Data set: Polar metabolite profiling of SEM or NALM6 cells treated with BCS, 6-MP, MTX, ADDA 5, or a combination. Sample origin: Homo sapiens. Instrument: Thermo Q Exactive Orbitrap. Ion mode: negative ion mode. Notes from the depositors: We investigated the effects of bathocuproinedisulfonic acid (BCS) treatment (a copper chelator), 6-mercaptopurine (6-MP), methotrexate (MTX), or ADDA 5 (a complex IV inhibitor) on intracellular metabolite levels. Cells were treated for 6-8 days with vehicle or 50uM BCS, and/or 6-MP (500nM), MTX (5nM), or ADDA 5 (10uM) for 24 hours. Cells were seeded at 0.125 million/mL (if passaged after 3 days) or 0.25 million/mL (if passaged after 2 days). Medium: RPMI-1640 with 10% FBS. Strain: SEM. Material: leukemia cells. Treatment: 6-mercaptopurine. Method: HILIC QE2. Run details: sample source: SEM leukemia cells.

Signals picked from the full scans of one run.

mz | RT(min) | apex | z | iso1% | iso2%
186.005 | 3.46 | 9.1e5 | - | - | -
193.063 | 3.46 | 8.5e5 | - | - | -
117.021 | 3.46 | 7.1e5 | - | - | -
168.967 | 3.46 | 5.8e5 | - | - | -
141.021 | 3.46 | 5.5e5 | - | - | -
136.995 | 3.46 | 4.9e5 | - | - | -
85.029 | 3.46 | 4.6e5 | - | - | -
161.010 | 3.46 | 4.3e5 | - | - | -
140.000 | 3.46 | 4.3e5 | - | - | -
392.986 | 3.46 | 3.5e5 | 1 | 9 | -
183.984 | 3.46 | 3.4e5 | - | - | -
462.899 | 3.46 | 3.3e5 | - | - | -
383.975 | 3.46 | 3.3e5 | - | - | -
426.899 | 3.46 | 3.1e5 | - | - | -
191.021 | 3.46 | 2.9e5 | - | - | -
175.052 | 3.46 | 2.8e5 | - | - | -
76.970 | 3.46 | 2.6e5 | - | - | -
154.982 | 3.46 | 2.5e5 | - | - | -
199.171 | 3.46 | 2.4e5 | - | - | -
286.057 | 3.46 | 2.4e5 | - | - | -
87.045 | 3.46 | 2.4e5 | - | - | -
384.969 | 3.46 | 2.4e5 | - | - | -
166.016 | 3.46 | 2.4e5 | - | - | -
233.155 | 3.46 | 2.3e5 | - | - | -
153.990 | 3.46 | 2.1e5 | - | - | -
284.268 | 3.46 | 2.0e5 | - | - | -
410.989 | 3.46 | 2.0e5 | - | - | -
370.036 | 3.46 | 2.0e5 | - | - | -
222.982 | 3.48 | 2.4e6 | 1 | 10 | -
150.003 | 3.48 | 1.7e6 | - | - | -
111.010 | 3.48 | 1.4e6 | - | - | -
396.998 | 3.48 | 9.5e5 | 1 | 17 | -
122.008 | 3.48 | 6.8e5 | - | - | -
260.923 | 3.48 | 4.3e5 | - | - | -
220.019 | 3.48 | 3.4e5 | - | - | -
552.935 | 3.48 | 3.3e5 | - | - | -
426.976 | 3.48 | 2.6e5 | - | - | -
119.063 | 3.48 | 1.9e5 | - | - | -
83.025 | 3.50 | 1.5e6 | - | - | -
107.045 | 3.50 | 2.9e5 | - | - | -
427.165 | 3.52 | 2.0e5 | - | - | -
151.965 | 3.53 | 1.9e6 | - | - | -
156.014 | 3.53 | 2.3e5 | - | - | -
219.176 | 3.53 | 2.2e5 | - | - | -
185.113 | 3.53 | 2.1e5 | - | - | -
82.961 | 3.53 | 1.9e5 | - | - | -
216.934 | 3.55 | 3.6e5 | - | - | -
184.970 | 3.55 | 2.8e5 | - | - | -
81.046 | 3.58 | 6.5e5 | - | - | -
94.996 | 3.58 | 4.4e5 | - | - | -
109.985 | 3.58 | 2.0e5 | - | - | -
147.031 | 3.60 | 3.8e5 | - | - | -
165.021 | 3.60 | 2.2e5 | - | - | -
96.999 | 3.60 | 1.7e5 | - | - | -
414.938 | 3.62 | 2.2e5 | - | - | -
73.029 | 3.63 | 1.4e6 | - | - | -
211.073 | 3.63 | 1.1e6 | - | - | -
275.987 | 3.63 | 7.4e5 | - | - | -
854.887 | 3.63 | 7.3e5 | - | - | -
339.084 | 3.63 | 7.0e5 | - | - | -
87.009 | 3.63 | 6.9e5 | - | - | -
111.058 | 3.63 | 5.9e5 | - | - | -
75.009 | 3.63 | 4.4e5 | - | - | -
71.014 | 3.63 | 3.7e5 | - | - | -
152.037 | 3.63 | 3.3e5 | - | - | -
153.989 | 3.63 | 3.3e5 | - | - | -
112.014 | 3.63 | 3.0e5 | - | - | -
152.997 | 3.63 | 2.9e5 | - | - | -
199.949 | 3.63 | 2.9e5 | - | - | -
125.999 | 3.63 | 2.2e5 | - | - | -
96.960 | 3.63 | 2.2e5 | - | - | -
124.042 | 3.63 | 2.0e5 | - | - | -
282.008 | 3.63 | 1.9e5 | - | - | -
341.100 | 3.63 | 1.8e5 | - | - | -
83.014 | 3.65 | 5.4e5 | - | - | -
106.997 | 3.65 | 4.3e5 | - | - | -
183.042 | 3.65 | 3.7e5 | - | - | -
154.072 | 3.65 | 2.8e5 | - | - | -
195.004 | 3.65 | 2.2e5 | - | - | -
106.737 | 3.65 | 2.2e5 | - | - | -
108.005 | 3.65 | 2.0e5 | - | - | -
102.028 | 3.65 | 1.8e5 | - | - | -
426.907 | 3.67 | 1.1e6 | - | - | -
426.976 | 3.67 | 3.1e5 | - | - | -
279.099 | 3.67 | 1.8e5 | - | - | -
150.987 | 3.67 | 1.8e6 | - | - | -
127.005 | 3.67 | 7.5e5 | - | - | -
257.874 | 3.67 | 5.1e5 | - | - | -
165.998 | 3.67 | 2.6e5 | - | - | -
145.016 | 3.67 | 2.6e5 | - | - | -
140.973 | 3.67 | 2.0e5 | - | - | -
124.000 | 3.70 | 1.7e6 | - | - | -
128.965 | 3.70 | 1.5e6 | - | - | -
115.005 | 3.70 | 7.7e5 | - | - | -
200.957 | 3.70 | 7.1e5 | - | - | -
153.990 | 3.70 | 5.2e5 | - | - | -
823.915 | 3.70 | 5.1e5 | 1 | 66 | -
198.978 | 3.70 | 5.0e5 | - | - | -
134.008 | 3.70 | 4.9e5 | - | - | -
144.960 | 3.70 | 4.0e5 | - | - | -
152.984 | 3.70 | 4.0e5 | - | - | -
108.996 | 3.70 | 3.5e5 | - | - | -
82.030 | 3.70 | 3.1e5 | - | - | -
172.955 | 3.70 | 2.9e5 | - | - | -
93.046 | 3.70 | 2.9e5 | - | - | -
124.061 | 3.70 | 2.4e5 | - | - | -
430.940 | 3.70 | 2.2e5 | - | - | -
230.963 | 3.70 | 2.0e5 | - | - | -
111.988 | 3.70 | 2.0e5 | - | - | -
263.955 | 3.70 | 2.0e5 | - | - | -
227.202 | 3.70 | 1.9e5 | - | - | -
184.980 | 3.70 | 1.9e5 | - | - | -
258.028 | 3.70 | 1.9e5 | - | - | -
153.040 | 3.70 | 1.9e5 | - | - | -
170.981 | 3.70 | 1.7e5 | - | - | -
398.978 | 3.70 | 1.7e5 | - | - | -
245.972 | 3.72 | 9.1e5 | - | - | -
641.946 | 3.72 | 5.0e5 | - | - | -
625.953 | 3.72 | 3.1e5 | - | - | -
293.176 | 3.72 | 1.9e5 | - | - | -
793.941 | 3.72 | 4.1e5 | - | - | -
109.989 | 3.72 | 2.7e5 | - | - | -
384.944 | 3.72 | 2.5e5 | - | - | -
188.985 | 3.72 | 2.4e5 | - | - | -
107.045 | 3.72 | 2.3e5 | - | - | -
185.029 | 3.72 | 1.9e5 | - | - | -
105.047 | 3.72 | 1.8e5 | - | - | -
394.987 | 3.74 | 1.7e6 | - | - | -
335.947 | 3.74 | 2.2e5 | - | - | -
136.053 | 3.75 | 3.4e5 | - | - | -
94.996 | 3.77 | 1.3e6 | - | - | -
106.997 | 3.77 | 1.2e6 | - | - | -
255.063 | 3.77 | 7.8e5 | - | - | -
105.020 | 3.77 | 5.2e5 | - | - | -
187.961 | 3.77 | 4.9e5 | - | - | -
259.970 | 3.77 | 4.9e5 | - | - | -
395.173 | 3.79 | 2.5e6 | - | - | -
430.928 | 3.79 | 1.9e6 | - | - | -
99.009 | 3.79 | 1.7e6 | - | - | -
261.958 | 3.79 | 1.5e6 | - | - | -
322.980 | 3.79 | 1.3e6 | 1 | 21 | -
395.007 | 3.79 | 1.3e6 | - | - | -
153.008 | 3.79 | 1.2e6 | - | - | -
124.988 | 3.79 | 1.1e6 | - | - | -
92.014 | 3.79 | 8.8e5 | - | - | -
490.881 | 3.79 | 7.7e5 | - | - | -
306.962 | 3.79 | 7.2e5 | - | - | -
586.993 | 3.79 | 7.2e5 | - | - | -
306.839 | 3.79 | 7.2e5 | - | - | -
245.039 | 3.79 | 6.2e5 | - | - | -
275.013 | 3.79 | 6.1e5 | - | - | -
268.046 | 3.79 | 6.1e5 | - | - | -
127.977 | 3.79 | 4.7e5 | - | - | -
183.078 | 3.79 | 4.3e5 | - | - | -
257.953 | 3.79 | 4.2e5 | - | - | -
242.177 | 3.79 | 4.0e5 | - | - | -
394.915 | 3.79 | 3.6e5 | - | - | -
95.014 | 3.79 | 3.3e5 | - | - | -
152.940 | 3.79 | 3.2e5 | - | - | -
372.959 | 3.79 | 2.9e5 | - | - | -
259.871 | 3.79 | 2.3e5 | - | - | -
278.984 | 3.81 | 2.2e6 | - | - | -
228.052 | 3.81 | 4.6e5 | - | - | -
307.004 | 3.82 | 2.0e6 | - | - | -
394.762 | 3.82 | 1.8e6 | - | - | -
307.000 | 3.82 | 1.6e6 | - | - | -
257.876 | 3.82 | 1.5e6 | - | - | -
150.003 | 3.82 | 1.4e6 | - | - | -
108.005 | 3.82 | 1.0e6 | - | - | -
594.978 | 3.82 | 9.2e5 | - | - | -
307.127 | 3.82 | 9.0e5 | - | - | -
231.955 | 3.82 | 7.8e5 | - | - | -
230.995 | 3.82 | 7.7e5 | - | - | -
154.049 | 3.82 | 7.4e5 | - | - | -
155.964 | 3.82 | 7.4e5 | - | - | -
156.002 | 3.82 | 6.7e5 | - | - | -
293.953 | 3.82 | 6.3e5 | - | - | -
256.047 | 3.82 | 5.8e5 | - | - | -
309.993 | 3.82 | 5.2e5 | - | - | -
306.846 | 3.82 | 4.6e5 | - | - | -
194.012 | 3.82 | 4.1e5 | - | - | -
308.961 | 3.82 | 3.6e5 | - | - | -
259.965 | 3.82 | 3.6e5 | - | - | -
281.078 | 3.82 | 3.4e5 | - | - | -
380.986 | 3.82 | 3.3e5 | - | - | -
259.963 | 3.82 | 3.0e5 | - | - | -
213.983 | 3.84 | 1.6e6 | - | - | -
230.947 | 3.84 | 9.1e5 | - | - | -
151.995 | 3.84 | 7.1e5 | - | - | -
113.962 | 3.84 | 5.2e5 | - | - | -
167.960 | 3.84 | 4.6e5 | - | - | -
260.089 | 3.84 | 3.1e5 | - | - | -
183.000 | 3.87 | 8.9e5 | - | - | -
367.007 | 3.87 | 5.7e5 | - | - | -
108.977 | 3.89 | 5.8e5 | - | - | -
257.935 | 3.89 | 5.4e5 | - | - | -
261.974 | 3.91 | 9.9e5 | - | - | -
179.997 | 3.91 | 4.6e5 | - | - | -
430.929 | 3.94 | 6.1e5 | - | - | -
259.964 | 3.94 | 5.2e5 | - | - | -
105.021 | 3.94 | 4.5e5 | - | - | -
394.757 | 3.96 | 2.0e6 | - | - | -
625.952 | 3.96 | 6.1e5 | - | - | -
310.977 | 3.96 | 6.0e5 | - | - | -
106.997 | 3.96 | 2.3e6 | - | - | -
307.004 | 3.96 | 1.9e6 | - | - | -
283.264 | 3.96 | 7.8e5 | - | - | -
80.980 | 3.96 | 7.7e5 | - | - | -
170.959 | 3.99 | 2.2e6 | - | - | -
185.961 | 3.99 | 1.1e6 | - | - | -
151.995 | 3.99 | 8.2e5 | - | - | -
138.943 | 3.99 | 6.5e5 | - | - | -
364.992 | 3.99 | 6.2e5 | - | - | -
136.005 | 4.01 | 2.2e6 | - | - | -
257.955 | 4.01 | 9.1e5 | - | - | -
260.003 | 4.01 | 4.4e5 | - | - | -
230.067 | 4.01 | 4.0e5 | - | - | -
138.993 | 4.04 | 1.3e6 | - | - | -
291.950 | 4.05 | 4.5e5 | - | - | -
306.971 | 4.06 | 2.5e6 | - | - | -
395.174 | 4.06 | 2.4e6 | - | - | -
154.997 | 4.06 | 1.5e6 | - | - | -
192.031 | 4.06 | 1.4e6 | - | - | -
198.015 | 4.06 | 1.4e6 | - | - | -
176.985 | 4.06 | 1.4e6 | - | - | -
140.992 | 4.06 | 1.1e6 | - | - | -
218.991 | 4.06 | 1.1e6 | - | - | -
228.009 | 4.06 | 1.0e6 | - | - | -
302.966 | 4.06 | 1.0e6 | - | - | -
275.013 | 4.06 | 9.1e5 | - | - | -
416.947 | 4.06 | 9.1e5 | - | - | -
281.078 | 4.06 | 8.1e5 | - | - | -
123.016 | 4.08 | 2.4e6 | - | - | -
83.025 | 4.08 | 2.2e6 | - | - | -
173.008 | 4.08 | 2.0e6 | - | - | -
229.975 | 4.08 | 1.2e6 | - | - | -
150.987 | 4.08 | 1.2e6 | - | - | -
258.022 | 4.08 | 9.9e5 | - | - | -
139.030 | 4.08 | 9.0e5 | - | - | -
257.951 | 4.10 | 9.2e5 | - | - | -
259.963 | 4.10 | 7.2e5 | - | - | -
182.010 | 4.11 | 1.6e6 | - | - | -
129.032 | 4.11 | 1.5e6 | - | - | -
215.988 | 4.11 | 1.4e6 | - | - | -
200.984 | 4.11 | 1.2e6 | - | - | -
259.965 | 4.11 | 1.0e6 | - | - | -
242.005 | 4.11 | 9.5e5 | - | - | -
198.987 | 4.11 | 7.8e5 | - | - | -
259.872 | 4.11 | 6.8e5 | - | - | -
395.756 | 4.11 | 5.0e5 | - | - | -
430.929 | 4.11 | 4.9e5 | - | - | -
114.970 | 4.13 | 2.0e6 | - | - | -
262.983 | 4.13 | 1.9e6 | - | - | -
154.997 | 4.13 | 1.8e6 | - | - | -
153.990 | 4.13 | 1.6e6 | - | - | -
306.843 | 4.13 | 1.5e6 | - | - | -
307.127 | 4.13 | 1.4e6 | - | - | -
76.748 | 4.13 | 1.2e6 | - | - | -
78.906 | 4.13 | 1.1e6 | - | - | -
395.015 | 4.13 | 1.0e6 | - | - | -
257.948 | 4.13 | 8.1e5 | - | - | -
197.007 | 4.13 | 7.8e5 | - | - | -
230.996 | 4.13 | 6.7e5 | - | - | -
286.972 | 4.13 | 6.3e5 | - | - | -
306.971 | 4.18 | 2.3e6 | - | - | -
395.178 | 4.18 | 1.9e6 | - | - | -
625.951 | 4.18 | 1.6e6 | - | - | -
307.131 | 4.18 | 1.1e6 | - | - | -
258.874 | 4.18 | 9.0e5 | - | - | -
156.967 | 4.18 | 8.3e5 | - | - | -
126.987 | 4.18 | 7.8e5 | - | - | -
150.003 | 4.18 | 5.8e5 | - | - | -
261.974 | 4.20 | 2.3e6 | - | - | -
258.011 | 4.20 | 1.8e6 | - | - | -
257.955 | 4.20 | 1.6e6 | - | - | -
207.983 | 4.20 | 1.6e6 | - | - | -
178.988 | 4.20 | 1.4e6 | - | - | -
139.031 | 4.20 | 1.2e6 | - | - | -
260.096 | 4.20 | 6.0e5 | - | - | -
259.094 | 4.22 | 8.0e5 | - | - | -
151.995 | 4.23 | 1.3e6 | - | - | -
259.964 | 4.25 | 7.0e5 | - | - | -
340.954 | 4.25 | 2.2e6 | - | - | -
155.977 | 4.25 | 2.1e6 | - | - | -
243.991 | 4.25 | 1.9e6 | - | - | -
153.948 | 4.25 | 1.6e6 | - | - | -
189.980 | 4.25 | 1.5e6 | - | - | -
352.981 | 4.25 | 1.0e6 | - | - | -
263.992 | 4.25 | 9.6e5 | - | - | -
258.028 | 4.27 | 1.1e6 | - | - | -
321.985 | 4.28 | 2.5e6 | - | - | -
82.996 | 4.28 | 2.1e6 | - | - | -
106.042 | 4.28 | 1.8e6 | - | - | -
202.014 | 4.28 | 1.3e6 | - | - | -
78.906 | 4.28 | 1.2e6 | - | - | -
259.874 | 4.28 | 1.0e6 | - | - | -
246.969 | 4.28 | 8.4e5 | - | - | -
306.844 | 4.30 | 1.8e6 | - | - | -
155.968 | 4.30 | 2.4e6 | - | - | -
200.984 | 4.30 | 1.5e6 | - | - | -
138.944 | 4.30 | 1.4e6 | - | - | -
257.948 | 4.30 | 1.4e6 | - | - | -
156.002 | 4.30 | 1.3e6 | - | - | -
259.964 | 4.30 | 1.3e6 | - | - | -
395.008 | 4.30 | 1.3e6 | - | - | -
230.975 | 4.30 | 8.7e5 | - | - | -
138.993 | 4.32 | 2.5e6 | - | - | -
218.991 | 4.32 | 1.7e6 | - | - | -
309.993 | 4.32 | 1.2e6 | - | - | -
185.962 | 4.32 | 1.0e6 | - | - | -
289.983 | 4.32 | 9.3e5 | - | - | -
275.013 | 4.32 | 8.0e5 | - | - | -
258.023 | 4.35 | 1.7e6 | - | - | -
274.000 | 4.35 | 1.6e6 | - | - | -
128.966 | 4.35 | 1.3e6 | - | - | -
141.986 | 4.35 | 1.2e6 | - | - | -
258.875 | 4.37 | 1.2e6 | - | - | -
339.961 | 4.37 | 2.2e6 | - | - | -
230.995 | 4.37 | 2.1e6 | - | - | -
260.090 | 4.37 | 1.3e6 | - | - | -
302.966 | 4.37 | 1.0e6 | - | - | -
244.007 | 4.37 | 8.8e5 | - | - | -
213.982 | 4.37 | 8.1e5 | - | - | -
160.024 | 4.40 | 9.5e5 | - | - | -
257.934 | 4.42 | 1.4e6 | - | - | -
260.097 | 4.42 | 9.9e5 | - | - | -
475.003 | 4.46 | 8.3e5 | - | - | -
261.990 | 4.47 | 2.1e6 | - | - | -
306.971 | 4.47 | 1.8e6 | - | - | -
170.993 | 4.47 | 1.2e6 | - | - | -
257.943 | 4.47 | 1.1e6 | - | - | -
176.985 | 4.49 | 2.5e6 | - | - | -
230.995 | 4.49 | 2.4e6 | - | - | -
258.008 | 4.49 | 2.3e6 | - | - | -
307.129 | 4.49 | 2.1e6 | - | - | -
139.031 | 4.49 | 1.9e6 | - | - | -
154.049 | 4.49 | 1.9e6 | - | - | -
198.015 | 4.49 | 1.8e6 | - | - | -
394.923 | 4.49 | 1.6e6 | - | - | -
259.870 | 4.49 | 1.3e6 | - | - | -
258.028 | 4.49 | 1.3e6 | - | - | -
395.016 | 4.49 | 1.2e6 | - | - | -
275.013 | 4.49 | 1.2e6 | - | - | -
258.016 | 4.52 | 1.6e6 | - | - | -
230.080 | 4.52 | 1.3e6 | - | - | -
261.221 | 4.54 | 6.7e5 | - | - | -
212.018 | 4.54 | 2.5e6 | - | - | -
141.986 | 4.54 | 1.6e6 | - | - | -
192.032 | 4.54 | 9.4e5 | - | - | -
395.762 | 4.56 | 4.0e5 | - | - | -
207.983 | 4.57 | 2.2e6 | - | - | -
229.016 | 4.57 | 1.9e6 | - | - | -
302.014 | 4.57 | 7.8e5 | - | - | -
258.012 | 4.59 | 1.7e6 | - | - | -
395.008 | 4.59 | 1.7e6 | - | - | -
258.028 | 4.59 | 1.2e6 | - | - | -
394.916 | 4.61 | 9.5e5 | - | - | -
259.971 | 4.61 | 2.1e6 | - | - | -
394.753 | 4.66 | 2.4e6 | - | - | -
80.965 | 4.66 | 1.1e6 | - | - | -
306.842 | 4.69 | 2.5e6 | - | - | -
305.979 | 4.69 | 2.4e6 | - | - | -
257.951 | 4.69 | 2.4e6 | - | - | -
154.997 | 4.69 | 2.2e6 | - | - | -
151.995 | 4.69 | 1.9e6 | - | - | -
218.991 | 4.69 | 1.8e6 | - | - | -
242.005 | 4.69 | 1.6e6 | - | - | -
246.969 | 4.69 | 1.1e6 | - | - | -
246.985 | 4.71 | 2.4e6 | - | - | -
87.996 | 4.71 | 2.3e6 | - | - | -
202.014 | 4.71 | 2.2e6 | - | - | -
258.020 | 4.71 | 1.9e6 | - | - | -
138.944 | 4.71 | 1.9e6 | - | - | -
156.960 | 4.71 | 1.9e6 | - | - | -
200.984 | 4.71 | 1.9e6 | - | - | -
76.748 | 4.71 | 1.5e6 | - | - | -
217.983 | 4.71 | 1.5e6 | - | - | -
395.053 | 4.73 | 1.0e6 | - | - | -
255.235 | 4.73 | 9.2e5 | - | - | -
230.995 | 4.75 | 1.1e6 | - | - | -
257.940 | 4.76 | 2.2e6 | - | - | -
230.974 | 4.76 | 1.0e6 | - | - | -
259.963 | 4.78 | 1.2e6 | - | - | -
257.951 | 4.80 | 1.7e6 | - | - | -
307.130 | 4.81 | 2.2e6 | - | - | -
173.027 | 4.81 | 1.8e6 | - | - | -
310.987 | 4.81 | 7.1e5 | - | - | -
152.985 | 4.83 | 1.9e6 | - | - | -
154.997 | 4.83 | 1.9e6 | - | - | -
147.016 | 4.83 | 1.8e6 | - | - | -
140.992 | 4.83 | 1.8e6 | - | - | -
142.964 | 4.85 | 1.3e6 | - | - | -
204.999 | 4.85 | 1.2e6 | - | - | -
138.970 | 4.88 | 2.4e6 | - | - | -
182.011 | 4.88 | 2.1e6 | - | - | -
155.977 | 4.88 | 2.1e6 | - | - | -
139.031 | 4.88 | 1.7e6 | - | - | -
108.005 | 4.88 | 1.4e6 | - | - | -
243.985 | 4.90 | 2.5e6 | - | - | -
189.980 | 4.90 | 2.3e6 | - | - | -
